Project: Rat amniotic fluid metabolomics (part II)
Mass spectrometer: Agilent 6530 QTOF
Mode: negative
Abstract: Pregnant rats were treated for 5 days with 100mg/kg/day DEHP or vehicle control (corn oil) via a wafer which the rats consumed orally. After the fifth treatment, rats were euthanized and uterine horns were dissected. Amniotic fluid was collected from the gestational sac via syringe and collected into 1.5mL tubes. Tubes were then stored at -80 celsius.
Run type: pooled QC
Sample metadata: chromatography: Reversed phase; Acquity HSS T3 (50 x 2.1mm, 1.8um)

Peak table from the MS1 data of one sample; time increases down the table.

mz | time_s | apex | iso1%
365.231 | 1308 | 3.2e3 | 18
285.242 | 1308 | 3.0e3 | 23
455.215 | 1308 | 2.2e3 | -
369.252 | 1308 | 2.1e3 | -
243.197 | 1308 | 2.0e3 | -
513.290 | 1308 | 1.8e3 | -
333.220 | 1309 | 3.1e3 | 21
235.170 | 1309 | 3.1e3 | -
790.547 | 1309 | 2.4e3 | -
343.391 | 1309 | 1.5e3 | -
669.272 | 1309 | 1.7e3 | -
942.573 | 1309 | 1.7e3 | -
146.925 | 1309 | 1.6e3 | -
610.246 | 1310 | 6.6e3 | 39
624.262 | 1310 | 5.2e3 | 44
269.212 | 1310 | 5.1e3 | -
668.272 | 1310 | 4.4e3 | 36
596.274 | 1310 | 3.6e3 | 31
674.290 | 1310 | 3.0e3 | -
478.297 | 1310 | 2.9e3 | -
736.260 | 1310 | 1.9e3 | 53
596.279 | 1310 | 3.1e3 | 38
365.142 | 1310 | 1.5e3 | -
299.153 | 1311 | 2.2e3 | -
313.238 | 1311 | 9.9e3 | 19
271.227 | 1311 | 9.0e3 | 20
405.261 | 1311 | 3.5e3 | 34
448.155 | 1312 | 3.5e3 | -
438.129 | 1312 | 3.1e3 | -
451.276 | 1312 | 2.5e3 | -
440.138 | 1312 | 2.0e3 | -
115.039 | 1312 | 1.9e3 | -
880.532 | 1312 | 1.8e3 | 56
377.187 | 1312 | 9.3e3 | -
449.185 | 1312 | 7.9e3 | -
419.153 | 1312 | 7.2e3 | -
661.444 | 1312 | 7.2e3 | 46
639.462 | 1312 | 5.8e3 | 55
293.212 | 1312 | 5.1e3 | 26
663.459 | 1312 | 4.6e3 | 41
